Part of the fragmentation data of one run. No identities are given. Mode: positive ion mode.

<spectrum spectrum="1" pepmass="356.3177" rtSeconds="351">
<productMz>356.3161 255.2362 338.3373 318.2740 354.6628 288.2197 294.2017 339.3385 337.2667 262.8142 310.1921 199.1345 296.1592 146.9696 354.7552 256.2452 271.0138 229.8733 124.1172 137.1324 313.1927 315.1891</productMz>
<rel_int>100 28 20 17 16 16 15 15 15 14 14 14 14 14 14 13 13 13 13 13 13 13</rel_int>
</spectrum>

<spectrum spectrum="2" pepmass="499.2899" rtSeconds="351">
<productMz>499.2904 167.0893 387.0938 119.0767 283.0669 411.1642 177.1135 189.0407 217.1612 312.2037 333.1495 397.2735 441.2090 484.3031 497.4155 309.1918 441.3279 479.3450 184.0761 316.2393 213.1562 297.1944</productMz>
<rel_int>100 23 22 21 20 20 20 20 19 19 19 19 19 19 18 18 18 18 17 17 17 17</rel_int>
</spectrum>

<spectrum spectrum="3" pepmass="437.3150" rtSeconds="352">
<productMz>437.3137 335.1540 334.2454 372.1700 435.3236 173.0741 127.1105 426.4203 239.1344 177.1003 102.0657 316.1828 392.7054 253.1962 281.2485 384.0342 223.1649 279.1165 147.0830 260.0470 399.7446 283.1875</productMz>
<rel_int>100 23 22 22 21 21 20 19 19 18 18 18 18 17 17 17 17 17 16 16 16 16</rel_int>
</spectrum>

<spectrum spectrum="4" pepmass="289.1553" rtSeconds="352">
<productMz>289.1514 233.0911 137.0719 160.1328 160.1932 287.2003 97.9956 146.0903 257.1955 273.1936 255.1092 142.1271 146.1144 177.0209 161.0609 161.0154 241.0246 188.1388 287.0755 197.1093</productMz>
<rel_int>100 41 32 27 27 27 23 23 23 22 20 19 19 18 17 16 16 15 8 4</rel_int>
</spectrum>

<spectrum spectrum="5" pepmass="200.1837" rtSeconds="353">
<productMz>200.1828 99.1257 192.2253 171.0900 185.1292 125.9621 169.0708 181.0550 156.1387 128.1064 132.0900 131.9688</productMz>
<rel_int>100 40 33 31 30 26 24 23 21 17 13 3</rel_int>
</spectrum>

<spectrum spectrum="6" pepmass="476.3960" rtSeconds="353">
<productMz>476.3949 283.2619 303.1734 284.2678 351.1242 245.7906 473.7922 161.1393 424.8808 194.1367 285.2679 369.1434 127.1128 133.0845 199.1378 186.1271 124.0752 205.1353 393.1671 410.2254 473.4380 451.1931</productMz>
<rel_int>100 28 8 7 7 6 6 5 5 5 5 5 5 5 5 5 4 4 4 4 4 4</rel_int>
</spectrum>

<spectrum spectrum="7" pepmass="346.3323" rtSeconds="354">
<productMz>346.3301 344.3095 329.3279 257.2148 227.1690 299.1775 104.8857 307.1993 327.2516 255.2430 282.8931 189.1229 310.3100 326.9097 280.3049 330.3261 338.9429 217.1936 306.2756 136.9275 299.3186 211.1592</productMz>
<rel_int>100 27 21 21 20 18 16 16 15 15 14 14 13 13 12 12 12 12 12 12 12 11</rel_int>
</spectrum>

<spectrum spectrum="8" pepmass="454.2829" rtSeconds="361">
<productMz>454.2785 221.1000 155.0985 400.7280 232.1328 411.1770 309.1798 348.1679 351.1972 393.7590 384.2370 177.1136 276.1554 452.6736 141.1655 222.1517 124.0774 246.9462 427.1644 451.2986 165.1221 130.9989</productMz>
<rel_int>100 23 22 22 21 21 21 20 20 20 19 19 19 19 18 18 17 17 16 16 16 15</rel_int>
</spectrum>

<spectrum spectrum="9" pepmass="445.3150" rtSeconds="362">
<productMz>445.3140 199.1269 190.1205 247.1966 443.2726 221.1090 443.3564 378.2146 409.2587 443.1786 291.0038 357.1373 356.1751 335.1433 429.2238 344.2874 361.1463 427.3539 393.1988 107.0840 407.2482 300.0008</productMz>
<rel_int>100 23 19 15 15 15 14 14 14 14 13 13 12 12 11 11 11 11 11 11 11 10</rel_int>
</spectrum>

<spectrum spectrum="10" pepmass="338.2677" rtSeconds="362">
<productMz>338.2644 296.2965 144.0912 281.2505 321.2657 170.1388 321.3278 105.0753 309.2922 97.0993 131.0970 303.2982 244.9863 285.0931 141.1041 197.1625 319.2301 313.3020 272.3425 315.1718 301.0772 197.0592</productMz>
<rel_int>100 46 38 36 32 32 30 29 29 26 25 25 24 23 23 23 21 15 14 8 8 4</rel_int>
</spectrum>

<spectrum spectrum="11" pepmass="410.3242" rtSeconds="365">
<productMz>410.3247 387.2624 295.2046 132.1054 290.2884 387.1410 391.7556 255.0712 217.8070 265.1618 293.2091 358.0817 360.3524 351.1343 404.9500 371.1918 348.3277 349.2755 311.1533 315.1964 408.2968 408.3330</productMz>
<rel_int>100 10 9 9 8 8 8 8 7 7 7 7 7 7 6 6 6 6 6 6 6 5</rel_int>
</spectrum>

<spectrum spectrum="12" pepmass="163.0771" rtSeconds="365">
<productMz>161.1100 163.0776 146.0930 123.9444 105.0336 131.0605</productMz>
<rel_int>100 78 77 73 62 52</rel_int>
</spectrum>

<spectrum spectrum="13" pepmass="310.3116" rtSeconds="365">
<productMz>310.3152 221.0290 97.0640 291.2051 237.1352 189.0107 97.0483 135.0417 167.1100 281.2986 134.9992 242.1568 308.3304 177.0898 193.1231 272.2012 271.2695 243.1115 112.9998 118.0669 185.0237 255.1125</productMz>
<rel_int>100 83 57 52 49 48 47 47 47 46 45 45 41 40 39 38 37 36 34 30 27 27</rel_int>
</spectrum>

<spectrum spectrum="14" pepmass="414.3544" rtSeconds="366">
<productMz>414.3543 295.2622 296.2654 127.0723 190.1066 95.0880 253.1549 269.2443 281.2553 373.1611 147.9507 338.0932 135.1194 241.8099 284.9719 397.2893 366.1782 325.3389 205.0813 271.0334 196.0601 238.1045</productMz>
<rel_int>100 28 10 9 8 7 7 7 7 7 7 7 7 6 6 6 6 6 6 6 5 5</rel_int>
</spectrum>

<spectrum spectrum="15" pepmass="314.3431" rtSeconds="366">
<productMz>314.3415 221.0289 149.0639 137.9493 130.9956 220.9875 231.0546 261.1360 135.0443 298.1829 177.0103 177.1241 312.3268 162.0980 304.0956 201.0713 285.0257 273.2560 312.1756 178.1187 244.9736 295.2216</productMz>
<rel_int>100 62 52 50 44 44 40 38 37 35 34 34 34 33 33 31 31 31 31 30 30 30</rel_int>
</spectrum>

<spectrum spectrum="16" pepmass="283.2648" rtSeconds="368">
<productMz>283.2649 175.9159 249.2439 263.2436 281.2418 163.1487 265.2419 109.1013 227.1413 240.1356 224.1733 103.0755 281.1384 180.1644 265.1877 135.1148 196.1048 221.0408</productMz>
<rel_int>100 34 31 31 31 29 28 28 28 28 25 25 22 20 16 13 11 8</rel_int>
</spectrum>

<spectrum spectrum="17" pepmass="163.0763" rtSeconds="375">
<productMz>105.0332 163.0765 93.1229 106.0365 114.9504 145.0726 146.0787 121.0439 161.1572 132.0834 161.1083 142.9328</productMz>
<rel_int>100 55 25 23 22 20 20 17 17 15 14 5</rel_int>
</spectrum>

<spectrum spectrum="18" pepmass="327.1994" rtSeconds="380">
<productMz>327.1969 286.2840 115.0761 247.2405 91.0527 106.9811 285.1839 155.0987 141.0214 213.1245 147.1194 310.3046 269.2609 285.2730 325.2747 325.3215 117.0486 100.9890 207.1702 325.1958 248.7417</productMz>
<rel_int>100 35 32 31 31 31 28 28 27 27 26 26 24 22 22 22 21 20 12 9 4</rel_int>
</spectrum>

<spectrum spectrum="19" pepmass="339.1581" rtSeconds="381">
<productMz>339.1594 248.1363 163.0904 201.1647 218.7657 298.2731 312.0424 142.9326 161.1267 221.0351 197.1207 240.1790 98.9832 333.0736 279.1268 164.8871 324.3243 210.8962 308.1280</productMz>
<rel_int>100 21 21 20 20 19 18 18 18 18 15 14 13 13 12 10 9 6 4</rel_int>
</spectrum>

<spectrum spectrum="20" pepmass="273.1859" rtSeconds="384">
<productMz>273.1828 123.0157 212.1494 156.9681 225.1272 240.1019 158.9615 256.2009 128.9548 224.1467 160.1355 201.0461 197.1263 217.1996 177.1641 217.0706 155.0466</productMz>
<rel_int>100 58 57 51 49 47 45 45 44 39 36 35 34 32 24 23 15</rel_int>
</spectrum>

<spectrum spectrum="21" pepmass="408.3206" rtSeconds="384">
<productMz>408.3199 369.1765 318.2318 331.1659 133.0731 316.1866 284.2605 199.0617 309.2888 393.2383 269.0389 405.1706 339.1475 365.3111 376.1006 389.3057 142.9469 267.2173 307.1575 282.1606 371.1501 383.1731</productMz>
<rel_int>100 24 18 18 15 13 13 12 12 12 12 12 12 12 12 11 11 11 11 10 10 10</rel_int>
</spectrum>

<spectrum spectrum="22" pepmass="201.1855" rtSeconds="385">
<productMz>201.1873 161.0913 103.0776 150.0961 182.9649 199.1965 95.9672 145.1203 104.8939 117.0895</productMz>
<rel_int>100 35 33 33 29 28 26 22 13 11</rel_int>
</spectrum>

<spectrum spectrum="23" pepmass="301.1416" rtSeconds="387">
<productMz>301.1371 125.0927 173.0823 247.1407 299.2709 145.0294 298.3043 253.1872 281.2424 150.1840 211.9816 283.1680 205.2044 283.0508 245.0957</productMz>
<rel_int>100 14 14 14 12 12 9 9 9 9 9 9 7 5 4</rel_int>
</spectrum>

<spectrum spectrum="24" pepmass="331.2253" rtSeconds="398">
<productMz>331.2240 325.1385 248.0266 293.2183 240.2613 181.0874 293.1671 312.2956 251.1360 93.0710 155.0715 270.8701 216.1802 311.2379 170.8769 325.1707</productMz>
<rel_int>100 17 14 12 10 10 10 10 9 8 8 8 8 7 7 4</rel_int>
</spectrum>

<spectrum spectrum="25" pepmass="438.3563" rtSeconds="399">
<productMz>438.3551 315.1785 309.2837 271.1388 132.0999 115.1018 199.1186 248.7638 121.0662 135.0017 289.1772 326.2340 114.0899 291.2339 289.1467 423.3034 210.1196 133.0821 318.3065 436.3598 165.0968 200.9758</productMz>
<rel_int>100 18 13 10 9 8 8 8 7 7 7 7 7 7 7 7 7 7 7 7 6 6</rel_int>
</spectrum>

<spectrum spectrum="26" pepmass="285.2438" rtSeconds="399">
<productMz>285.2412 247.2426 240.1360 107.0985 135.1196 149.1347 135.0456 186.9400 120.8753 151.1537 229.2156 109.1035 211.2144 283.2626 239.1286 265.2497 213.8807</productMz>
<rel_int>100 49 44 43 35 29 28 27 26 25 25 24 24 24 18 15 14</rel_int>
</spectrum>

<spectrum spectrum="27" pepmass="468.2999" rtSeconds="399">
<productMz>468.2989 466.3271 465.3043 221.1321 199.1272 466.3747 212.1293 333.2264 377.2132 379.8344 425.2670 133.0861 465.7622 123.1173 268.1096 210.1196 249.0935 459.2792 366.3008 167.1051 397.1711 220.1219</productMz>
<rel_int>100 42 39 33 25 22 21 21 20 19 19 19 19 18 18 18 18 18 17 16 16 16</rel_int>
</spectrum>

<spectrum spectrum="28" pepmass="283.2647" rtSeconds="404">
<productMz>240.2656 241.2693 125.0923 161.1289 247.1649 184.1825 156.0789 211.1126 135.0452 264.0640 267.8645 160.8663</productMz>
<rel_int>100 83 65 60 56 51 49 48 44 37 31 21</rel_int>
</spectrum>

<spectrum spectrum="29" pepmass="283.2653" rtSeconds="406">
<productMz>149.1344 96.9072 137.1302 257.1253 189.1639 240.2620 249.2219 135.8282 247.2466 151.1535 200.9275 174.9117</productMz>
<rel_int>100 82 81 79 77 74 72 67 67 18 14 9</rel_int>
</spectrum>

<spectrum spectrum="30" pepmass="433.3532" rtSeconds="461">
<productMz>415.3413 341.3047 416.3449 342.3057 267.2658 131.0675 268.2686 417.3457 367.2920 95.0900 167.0854 417.3717 153.1740 249.2473 97.0955 119.0639 414.0638 209.0478 307.3460 396.3384 413.4647 415.4215</productMz>
<rel_int>100 92 34 27 20 11 10 8 7 7 7 6 6 6 5 5 5 5 5 5 5 5</rel_int>
</spectrum>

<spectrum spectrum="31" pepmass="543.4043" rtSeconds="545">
<productMz>543.4025 270.9797 359.2242 342.9929 155.0715 371.2383 261.1397 315.0131 470.5115 338.9706 278.0076 367.3070 458.8304 343.7341 531.8124 541.8572 494.3497 502.1456 135.0017 452.3822 273.2137 158.0822</productMz>
<rel_int>100 5 4 4 4 3 3 3 3 3 3 3 3 3 3 3 3 3 3 3 3 3</rel_int>
</spectrum>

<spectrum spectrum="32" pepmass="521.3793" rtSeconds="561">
<productMz>521.3819 87.9781 142.0918 519.3350 308.9849 507.2877 382.9868 171.1425 389.2082 415.2720 519.3895 267.0226 270.9675 411.3476 518.3785 315.0098 97.9919 137.0117 316.0173 392.3870 191.0797 294.9489</productMz>
<rel_int>100 27 25 22 20 20 20 18 18 17 17 17 17 17 17 16 15 14 14 13 13 13</rel_int>
</spectrum>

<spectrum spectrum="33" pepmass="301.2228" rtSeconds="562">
<productMz>301.2192 236.8321 187.0624 174.0863 232.1028 173.0455 176.2144</productMz>
<rel_int>100 22 18 17 17 16 9</rel_int>
</spectrum>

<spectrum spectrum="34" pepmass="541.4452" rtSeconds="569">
<productMz>541.4432 538.5892 270.9792 539.4330 367.2384 538.3771 522.6234 359.0772 513.3700 474.9424 539.3788 320.0594 372.9044 420.8871 507.3053 363.1539 461.8792 377.1476 537.3525 538.4137 406.9676 477.2264</productMz>
<rel_int>100 9 8 7 6 6 6 5 5 5 5 5 5 5 5 5 5 5 5 5 5 4</rel_int>
</spectrum>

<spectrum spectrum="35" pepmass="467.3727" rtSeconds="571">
<productMz>467.3698 464.2731 230.8736 377.2828 315.0061 465.3070 270.9673 417.2247 243.0002 464.3203 465.2041 313.7499 311.8212 379.6677 465.1415 461.3490 465.4960 396.1248 465.2685 114.8927</productMz>
<rel_int>100 7 7 6 6 6 5 5 4 4 4 4 4 4 4 3 3 3 3 2</rel_int>
</spectrum>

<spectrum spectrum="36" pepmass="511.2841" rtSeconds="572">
<productMz>142.9382 511.2889 149.1368 509.5782 508.8159 509.3982 378.3419 129.0745 148.9716 300.9941 508.3401 425.1636 509.2314 447.2364 242.9239 309.9930 509.1930 503.2602 247.0150 146.9382 509.4333 467.3733</productMz>
<rel_int>100 34 16 16 15 15 13 12 11 11 11 10 10 10 9 9 9 8 8 8 8 8</rel_int>
</spectrum>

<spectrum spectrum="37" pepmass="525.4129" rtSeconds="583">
<productMz>525.4111 523.8735 523.2793 488.4346 278.6920 451.3802 522.3101 506.4814 332.0218 481.9469 251.0103 226.9536 284.1135 522.5951 256.9059 395.0605 275.0197 522.3783 455.3464 446.1652 465.0802 474.3880</productMz>
<rel_int>100 12 9 8 7 7 7 7 6 6 6 6 6 6 5 5 5 5 5 5 5 4</rel_int>
</spectrum>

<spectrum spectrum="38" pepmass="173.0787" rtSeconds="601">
<productMz>173.0779 173.2682 172.3004 173.1582</productMz>
<rel_int>100 30 19 5</rel_int>
</spectrum>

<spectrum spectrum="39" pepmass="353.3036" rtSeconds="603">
<productMz>353.3004 160.1385 218.1784 226.9681 159.0594 200.9727 294.9279 349.3687 186.8228 351.2758 109.9156 161.1317 127.1016</productMz>
<rel_int>100 20 17 16 15 14 14 13 12 11 11 10 9</rel_int>
</spectrum>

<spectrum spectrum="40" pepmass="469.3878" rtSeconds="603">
<productMz>469.3857 265.9596 466.3286 268.9604 264.8314 287.7436 291.2584 411.9684 466.5307 267.9691 467.2402 404.2615 369.2083 467.7092 467.3994 466.8149 295.1089 463.8180 381.1732 467.8426</productMz>
<rel_int>100 12 12 11 10 10 10 10 10 9 8 7 7 7 7 6 6 5 5 2</rel_int>
</spectrum>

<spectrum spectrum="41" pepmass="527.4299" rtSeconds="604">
<productMz>527.4306 525.2924 524.3300 314.0914 463.8694 524.2935 201.1307 377.0774 521.2994 226.9680 518.5088 147.9532 431.2214 524.0885 522.6725 380.7304 411.2377 251.2872</productMz>
<rel_int>100 24 24 21 20 19 17 16 14 13 13 11 9 8 7 6 6 3</rel_int>
</spectrum>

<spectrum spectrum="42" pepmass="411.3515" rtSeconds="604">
<productMz>409.2361 276.2117 409.3149 243.9252 275.9108 367.1959 409.2021 249.7846 407.0914 169.0321 262.1791</productMz>
<rel_int>100 52 42 39 38 32 32 18 13 6 5</rel_int>
</spectrum>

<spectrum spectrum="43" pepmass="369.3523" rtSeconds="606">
<productMz>369.3524 161.1355 175.1520 219.2141 287.2638 215.1784 176.1463 123.1221 162.1367 105.0696 145.1136 260.2472 129.0660 117.0705 255.1994 207.2081 186.1061 95.0845 122.0974 133.0942 185.8781 245.2209</productMz>
<rel_int>100 35 25 24 23 16 16 15 15 14 14 13 13 12 12 12 12 11 11 11 11 11</rel_int>
</spectrum>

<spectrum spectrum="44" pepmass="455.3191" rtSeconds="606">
<productMz>455.3146 100.0894 331.0511 178.9918 137.0119 257.0530 401.2079 344.1705 371.2355 313.2058 453.2050 453.2728 313.0003 395.3380 255.1548 312.1875 386.9664 452.5076 395.2469 453.3363 451.3833 413.2678</productMz>
<rel_int>100 12 11 9 8 8 8 8 8 7 7 7 7 7 6 6 6 6 6 6 5 5</rel_int>
</spectrum>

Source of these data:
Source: Homo sapiens
MS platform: maXis
Clinical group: healthy
Method: electrospray ionization (positive), C18 reverse phase, maXis Impact
Extract: ethanol-water (1:1)
Material: skin swab
Data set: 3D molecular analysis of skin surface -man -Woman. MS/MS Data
